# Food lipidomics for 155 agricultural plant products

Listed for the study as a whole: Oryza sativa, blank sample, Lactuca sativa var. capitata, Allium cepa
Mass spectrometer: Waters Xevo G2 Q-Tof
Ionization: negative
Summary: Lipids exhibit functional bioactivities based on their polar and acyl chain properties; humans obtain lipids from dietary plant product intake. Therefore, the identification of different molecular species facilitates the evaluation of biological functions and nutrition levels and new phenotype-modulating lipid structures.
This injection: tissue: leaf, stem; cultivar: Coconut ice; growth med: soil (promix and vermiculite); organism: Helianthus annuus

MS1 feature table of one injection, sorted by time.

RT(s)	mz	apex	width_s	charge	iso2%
609	159.9774	3.8e2	1	-	-
609	322.7191	3.0e2	5	-	-
609	120.0551	4.6e2	1	-	-
609	146.9621	2.3e2	1	-	-
609	137.0108	2.1e2	3	-	-
609	320.7144	2.8e2	1	-	-
609	698.4919	1.7e2	2	-	-
609	699.4918	3.0e2	2	-	-
609	691.4337	3.0e2	5	-	-
610	756.4549	2.4e2	3	-	-
610	757.4542	2.2e2	1	-	-
610	939.5287	1.9e2	2	-	-
610	219.8454	2.9e2	1	-	-
610	951.5098	2.2e2	2	-	-
610	195.8094	2.0e2	2	-	-
610	754.4373	1.9e2	2	-	-
610	113.0010	1.5e2	2	-	-
610	694.4574	6.3e2	1	-	-
610	937.5244	4.1e2	1	-	-
610	320.7203	1.9e2	2	-	-
611	139.0058	2.5e2	2	-	-
611	698.4829	1.8e2	2	-	-
611	134.0339	1.6e2	3	-	-
612	320.7142	3.7e2	5	-	-
612	696.4674	5.4e2	6	-	-
612	144.8854	3.9e2	2	-	-
612	136.0519	2.2e2	6	-	-
612	148.0545	2.0e2	2	-	-
612	731.4371	1.9e2	2	-	-
612	142.8837	3.9e2	2	-	-
613	195.8105	1.9e2	2	-	-
613	937.5352	2.9e2	2	-	-
613	137.0339	2.3e2	2	-	-
613	107.0236	2.2e2	2	-	-
613	199.8047	1.8e2	5	-	-
613	127.0504	3.2e2	2	-	-
614	694.4503	3.8e2	7	-	-
614	123.0561	3.0e2	2	-	-
614	691.4377	3.1e2	4	-	-
614	769.4244	2.6e2	2	-	-
615	158.9746	6.0e2	2	-	-
615	322.7142	2.5e2	2	-	-
615	146.9640	1.9e2	2	-	-
615	939.5376	1.7e2	2	-	-
615	692.4363	1.6e2	1	-	-
615	758.4598	3.1e2	2	-	-
616	939.5209	1.9e2	2	-	-
616	754.4199	2.2e2	4	-	-
616	134.0354	1.7e2	2	-	-
617	139.0462	1.5e2	2	-	-
618	756.4402	2.4e2	2	-	-
618	670.4439	2.3e2	4	-	-
618	951.5108	3.0e2	2	-	-
618	157.9316	1.7e2	5	-	-
618	158.9773	6.6e2	2	-	-
618	195.8101	3.0e2	2	-	-
618	791.4138	2.5e2	2	-	-
618	699.4994	2.6e2	2	-	-
618	123.0550	2.1e2	2	-	-
618	282.9204	1.8e2	2	-	-
619	691.4323	3.5e2	2	-	-
619	673.4795	3.0e2	3	-	-
619	322.7125	1.8e2	3	-	-
619	938.5414	2.7e2	3	-	-
619	756.4525	2.1e2	3	1	-
619	696.4694	5.5e2	5	-	-
619	320.7158	3.0e2	2	-	-
620	670.4539	3.8e2	1	-	-
620	142.8827	1.7e2	3	-	-
620	694.4717	2.8e2	2	-	-
620	124.0472	2.2e2	2	-	-
620	951.5201	1.7e2	1	-	-
620	112.9986	2.4e2	2	-	-
620	672.4683	5.3e2	2	-	-
621	106.0431	1.9e2	4	-	-
621	697.4733	5.0e2	7	-	-
621	756.4363	2.8e2	1	-	-
621	951.5042	1.9e2	2	-	-
621	148.0537	2.0e2	3	-	-
621	123.0579	1.7e2	1	-	-
621	146.9670	1.5e2	3	-	-
622	121.0293	3.0e2	2	-	-
622	673.4810	2.5e2	1	-	-
622	939.5351	1.9e2	2	-	-
622	187.9452	2.4e2	2	-	-
622	158.9751	6.2e2	5	-	-
622	127.0525	1.5e2	2	-	-
623	123.0066	2.6e2	2	-	-
623	125.0345	1.7e2	1	-	-
623	696.4701	6.2e2	2	-	-
623	197.8090	2.5e2	4	-	-
623	322.7140	2.0e2	2	-	-
624	697.4836	3.3e2	2	-	-
624	123.0546	2.6e2	3	-	-
624	124.0517	1.9e2	2	-	-
625	187.9426	2.0e2	2	-	-
625	134.0353	1.7e2	2	-	-
626	137.0071	2.7e2	2	-	-
626	699.4970	2.4e2	2	-	-
626	127.0544	1.5e2	2	-	-
